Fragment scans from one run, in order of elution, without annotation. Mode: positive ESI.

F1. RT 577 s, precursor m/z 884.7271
major (> 50 %): [884.7314]
moderate (15–50 %): [575.5005, 573.4853]
minor (≤ 15 %): [867.7041, 849.6938, 625.5149, 611.4659, 601.5150, 599.5005, 597.4857, 587.4720, 577.5180, 549.4880, 337.2744, 184.0733]

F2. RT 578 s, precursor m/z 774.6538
major (> 50 %): [774.6534]
moderate (15–50 %): [551.5013, 501.3919]
minor (≤ 15 %): [769.6178, 239.2355, 184.0734, 161.1317]

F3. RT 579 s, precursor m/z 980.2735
major (> 50 %): [980.2704]
moderate (15–50 %): [503.1060, 429.0879, 355.0695, 281.0512]
minor (≤ 15 %): [977.1190, 963.2458, 947.2147, 725.1592, 651.1453, 577.1221, 489.0526, 475.0016, 415.0355, 400.9849, 369.1212, 359.0274, 341.0172, 326.9642, 299.0605, 295.1017, 266.9988, 239.0951, 225.0431, 221.0842, 207.0327, 149.0444, 147.0657]

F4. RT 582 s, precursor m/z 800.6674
major (> 50 %): [800.6675, 577.5179]
moderate (15–50 %): [527.4068]
minor (≤ 15 %): [795.6367, 520.4620, 501.3910, 184.0730, 161.1319]

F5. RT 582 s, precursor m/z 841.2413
major (> 50 %): [841.2424, 371.1000, 355.0694]
moderate (15–50 %): [503.1045, 445.1189, 429.0854, 341.0156, 281.0514, 223.0638]
minor (≤ 15 %): [824.6705, 823.6821, 667.1675, 601.5115, 599.5028, 595.4684, 577.1306, 575.4995, 573.4822, 570.4613, 569.4581, 567.4457, 545.4498, 543.4418, 521.4511, 519.4384, 519.1394, 415.0383, 359.0240, 356.0679, 299.0612, 297.0813, 285.0128, 268.9771, 267.0011, 221.0823, 207.0320]

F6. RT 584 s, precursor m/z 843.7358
major (> 50 %): [826.6935, 600.5030, 546.4572, 545.4545]
moderate (15–50 %): [599.4999, 572.4741, 373.1000, 371.1009, 357.0679, 356.0691, 355.0690]
minor (≤ 15 %): [821.6633, 808.6868, 602.5192, 571.4617, 549.4838, 548.4716, 547.4686, 544.4404, 447.1172, 445.1190, 431.0847, 430.0891, 429.0872, 372.1012, 358.0681, 343.0163, 342.0168, 341.0164, 299.0700, 297.0819, 283.0463, 282.0508, 281.0497, 266.9979, 223.0620]

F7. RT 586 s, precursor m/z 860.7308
major (> 50 %): [860.7281, 549.4843]
moderate (15–50 %): [551.4997]
minor (≤ 15 %): [843.7003, 825.6785, 603.5284, 601.5176, 587.4664, 577.5170, 575.4992, 573.4820, 547.4725, 545.4562, 313.2712]

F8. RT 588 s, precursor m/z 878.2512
major (> 50 %): [878.2525, 371.1003, 355.0688]
moderate (15–50 %): [445.1176, 429.0874, 341.0178, 281.0510]
minor (≤ 15 %): [519.1375, 503.1039, 415.0329, 359.0288, 356.0717, 299.0612, 297.0829, 285.0089, 266.9988, 223.0632, 221.0834, 207.0305]

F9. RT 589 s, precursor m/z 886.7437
major (> 50 %): [886.7447, 575.5009]
moderate (15–50 %): [869.7178, 577.5154]
minor (≤ 15 %): [851.7125, 613.4778, 601.5195, 589.4794, 573.4874]

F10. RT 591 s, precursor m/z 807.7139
major (> 50 %): [807.7131]
minor (≤ 15 %): [805.1105, 790.7457, 748.5535, 748.5101, 624.5849, 561.4793, 549.4868, 547.4549, 185.0791, 184.0721, 59.0635]

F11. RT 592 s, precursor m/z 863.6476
major (> 50 %): [863.6449]
moderate (15–50 %): [604.5330, 576.5044]
minor (≤ 15 %): [847.6757, 847.6524, 846.7150, 845.7900, 845.7244, 654.0518, 632.5430, 603.5299, 590.4768, 589.4729, 578.5229, 578.5135, 577.5192, 575.5015, 564.4562, 563.4742, 550.5017, 550.4850, 548.4731, 547.4588]

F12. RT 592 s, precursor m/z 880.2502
major (> 50 %): [880.2491]
moderate (15–50 %): [445.1187, 373.0972, 372.1021, 371.1000, 357.0672, 356.0699, 355.0684, 281.0498]
minor (≤ 15 %): [597.4864, 573.4875, 571.4700, 504.1071, 503.1050, 448.1148, 447.1172, 446.1200, 432.0858, 431.0840, 430.0875, 429.0874, 374.0986, 358.0664, 343.0163, 342.0206, 341.0155, 299.0652, 298.0823, 297.0832, 283.0485, 282.0504, 266.9982, 225.0502, 224.0652, 223.0637, 207.0319]

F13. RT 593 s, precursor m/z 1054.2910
major (> 50 %): [1054.2864]
moderate (15–50 %): [503.1049, 429.0869, 355.0684, 281.0504]
minor (≤ 15 %): [1050.8961, 1037.2628, 1021.2267, 799.1765, 577.1229, 489.0523, 475.0007, 415.0356, 400.9828, 369.1207, 359.0269, 341.0167, 326.9637, 299.0612, 295.1024, 266.9982, 239.0948, 225.0429, 221.0842, 207.0319, 149.0444, 147.0655]

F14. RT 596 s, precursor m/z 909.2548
major (> 50 %): [909.2455, 601.5131, 575.5029, 573.4822, 547.4684, 545.4497, 521.4525, 519.4375]
moderate (15–50 %): [824.6760, 371.1024, 355.0688]
minor (≤ 15 %): [891.8690, 823.6905, 823.6519, 577.5240, 524.3839, 522.9726, 445.1143, 431.0842, 429.1118, 429.0910, 429.0744, 357.0651, 357.0545, 356.0818, 341.0270, 341.0186, 339.2893, 337.2739, 319.2728, 281.0482, 263.2308, 247.2355, 237.2171, 223.0589, 59.0643]

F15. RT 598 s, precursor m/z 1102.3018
major (> 50 %): [1102.3024]
moderate (15–50 %): [371.1013, 355.0696]
minor (≤ 15 %): [816.2260, 519.1440, 505.0976, 504.1125, 503.1057, 447.1048, 446.1188, 445.1186, 431.0902, 430.0887, 429.0885, 373.0955, 372.0990, 359.0460, 359.0236, 357.0689, 356.0663, 342.0190, 341.0173, 299.0578, 297.0813, 285.0056, 282.0545, 281.0520, 266.9985, 225.0430, 223.0648, 207.0382, 59.0633]

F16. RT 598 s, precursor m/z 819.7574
major (> 50 %): [602.5211, 574.4900, 546.4584, 522.4584, 521.4552, 520.4432]
moderate (15–50 %): [802.6963, 601.5172, 576.5049, 573.4866, 548.4741, 547.4713, 545.4547, 524.4744, 519.4399]
minor (≤ 15 %): [817.0899, 784.6851, 604.5344, 575.5018, 550.4891, 549.4850, 523.4697, 263.2372]

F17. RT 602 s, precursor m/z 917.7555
major (> 50 %): [917.7690]
moderate (15–50 %): [605.5388]
minor (≤ 15 %): [900.7632, 637.4099, 618.5077, 617.5127, 606.5436, 604.5329, 603.5319, 602.5182, 599.5004, 597.4871, 575.5007, 573.4833, 571.4680, 447.1183, 446.1201, 445.1173, 431.0839, 430.0900, 429.0900, 374.0999, 373.0994, 372.1001, 371.1013, 358.0674, 357.0677, 356.0717, 355.0699, 341.0177, 297.0842, 283.0503, 282.0535, 281.0520, 267.0016, 223.0635]

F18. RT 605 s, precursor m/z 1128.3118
major (> 50 %): [1128.3062]
moderate (15–50 %): [1111.2834, 503.1062, 429.0867, 355.0690]
minor (≤ 15 %): [1124.6808, 1095.2513, 873.1969, 651.1426, 577.1247, 563.0721, 489.0539, 475.0023, 415.0362, 400.9836, 369.1217, 359.0286, 341.0182, 326.9661, 299.0620, 295.1038, 281.0515, 267.0000, 239.0952, 225.0431, 221.0847, 207.0330, 149.0455, 147.0663]

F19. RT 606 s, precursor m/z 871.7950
major (> 50 %): [854.7271, 598.4890, 576.5037, 575.5010, 574.4887, 573.4861]
moderate (15–50 %): [836.7160, 600.5045, 599.5021, 597.4857, 572.4735]
minor (≤ 15 %): [868.9543, 626.5204, 602.5209, 601.5143, 578.5203, 577.5144, 571.4700, 550.4886, 549.4852, 548.4744, 524.4568, 339.2872, 338.2777, 337.2738, 317.2491, 314.2767, 313.2740, 263.2371, 262.2245, 261.2217, 244.2140, 243.2109, 163.1491]

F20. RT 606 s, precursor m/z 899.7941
major (> 50 %): [882.7486, 602.5122, 601.5094, 600.5016, 599.4943]
moderate (15–50 %): [604.5251, 603.5231]
minor (≤ 15 %): [881.7401, 864.7414, 598.4872, 597.4846, 263.2368]

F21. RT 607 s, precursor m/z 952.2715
major (> 50 %): [952.2701, 371.1000, 355.0698]
moderate (15–50 %): [445.1176, 429.0870, 341.0178, 281.0521]
minor (≤ 15 %): [925.7090, 758.5654, 519.1340, 503.1027, 415.0367, 372.1007, 359.0289, 356.0695, 299.0620, 297.0825, 266.9989, 223.0633, 221.0854, 207.0321]

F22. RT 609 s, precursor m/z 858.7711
major (> 50 %): [599.5009, 561.4855]
moderate (15–50 %): [841.7238, 601.5164, 585.4857, 573.4864, 563.5016, 559.4698]
minor (≤ 15 %): [823.7135, 589.5161, 587.5003, 577.5172, 575.5003, 571.4694, 339.2890, 337.2733, 263.2362, 261.2206]

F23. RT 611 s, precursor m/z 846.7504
major (> 50 %): [846.7477, 601.5142, 575.4981, 573.4829, 549.4830, 547.4677]
moderate (15–50 %): [829.7230]
minor (≤ 15 %): [844.0341, 811.7134, 603.5291, 577.5133, 339.2885, 337.2730, 319.2625, 313.2732, 311.2576, 285.2415, 265.2523, 263.2369, 245.2261, 239.2368, 237.2212, 211.2058]

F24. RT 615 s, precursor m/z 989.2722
major (> 50 %): [989.2825, 371.1041, 355.0697]
moderate (15–50 %): [445.1205, 429.0869, 341.0163]
minor (≤ 15 %): [986.1181, 928.6870, 599.4786, 577.1284, 519.1417, 519.1230, 503.1093, 446.1183, 415.0363, 372.1073, 369.1156, 359.0336, 356.0715, 299.0612, 297.0837, 285.0071, 281.0526, 267.0002, 223.0644, 221.0871, 207.0355, 147.0676]

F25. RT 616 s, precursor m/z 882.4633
major (> 50 %): [599.4910, 579.8227, 578.8112, 577.8195]
moderate (15–50 %): [865.6964, 611.8839, 610.8549, 609.8806, 603.5296, 600.5143, 600.4916, 597.5070, 581.8286, 579.8516, 577.7941, 577.5316, 563.5079, 561.4766, 549.5154, 544.4949, 537.5048, 535.4734, 523.4738, 521.4558, 474.3681, 184.0738]
minor (≤ 15 %): [877.7409, 864.7648, 864.7231, 641.5721, 617.5081, 563.5186, 549.4857, 527.4659, 509.4739, 339.2889]

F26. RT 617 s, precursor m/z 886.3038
major (> 50 %): [867.8353, 613.8927, 581.8334]
moderate (15–50 %): [564.5046]
minor (≤ 15 %): [869.7390, 868.8327, 868.7407, 614.9060, 614.8826, 614.5284, 612.8954, 612.5117, 612.4888, 611.4988, 600.5056, 599.5188, 598.4905, 590.5184, 589.5125, 588.5026, 587.5928, 587.5099, 586.5892, 586.4888, 585.4791, 582.8334, 580.8239, 576.5150, 575.5104, 566.5283, 565.5093, 563.5071, 287.2343, 265.2711, 264.2703, 263.2564]

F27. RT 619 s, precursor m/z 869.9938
major (> 50 %): [601.5177, 587.5000, 575.5040, 572.5770, 563.5049, 561.4804]
moderate (15–50 %): [852.7258, 589.5145, 552.5087]
minor (≤ 15 %): [852.8300, 851.7296, 811.6926, 811.6468, 811.5955, 811.5831, 603.5476, 600.5167, 599.5137, 599.4916, 598.5953, 598.4755, 596.4839, 580.5161, 577.5276, 574.5993, 573.4822, 572.4682, 570.5703, 551.4866, 548.4467, 339.2982, 327.2898, 265.2617, 184.0760]

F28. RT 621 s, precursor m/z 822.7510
major (> 50 %): [577.5149, 549.4840, 523.4684]
moderate (15–50 %): [822.7491, 551.5014]
minor (≤ 15 %): [820.1125, 805.7255, 605.5488, 547.7251, 521.4547, 313.2737, 265.2531, 239.2370, 211.2059]

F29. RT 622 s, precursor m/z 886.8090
major (> 50 %): [601.5172, 599.5023, 589.5165, 587.5021]
moderate (15–50 %): [869.7565]
minor (≤ 15 %): [883.9337, 868.8414, 851.7452, 627.5327, 615.5323, 613.5159, 603.5309, 591.5321, 575.5029, 573.4865, 563.5004, 263.2373]

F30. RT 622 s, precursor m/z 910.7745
major (> 50 %): [910.7825]
moderate (15–50 %): [892.8425]
minor (≤ 15 %): [893.7546, 828.7034, 651.5336, 637.5173, 630.6143, 628.5977, 625.5151, 623.4983, 615.5334, 614.6172, 613.5161, 612.6050, 611.5000, 601.5123, 591.5331, 589.5170, 587.5064, 577.5143, 565.5173, 563.5031, 339.2905, 337.2733, 327.2891, 313.2735, 287.2360, 269.2275, 264.2698, 262.2513]

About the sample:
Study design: Serum from breast cancer patients was profiled by untargeted metabolomics and lipidomics before and after 3 months of aromatase inhibitor therapy. Half of the patients stopped treatment within 6 months because of arthralgia; the other half stayed on therapy for at least 24 months without significant arthralgia. The aim is to find the effects of therapy and profile changes linked to symptoms.
Run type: pooled QC
Method: positive mode
Title: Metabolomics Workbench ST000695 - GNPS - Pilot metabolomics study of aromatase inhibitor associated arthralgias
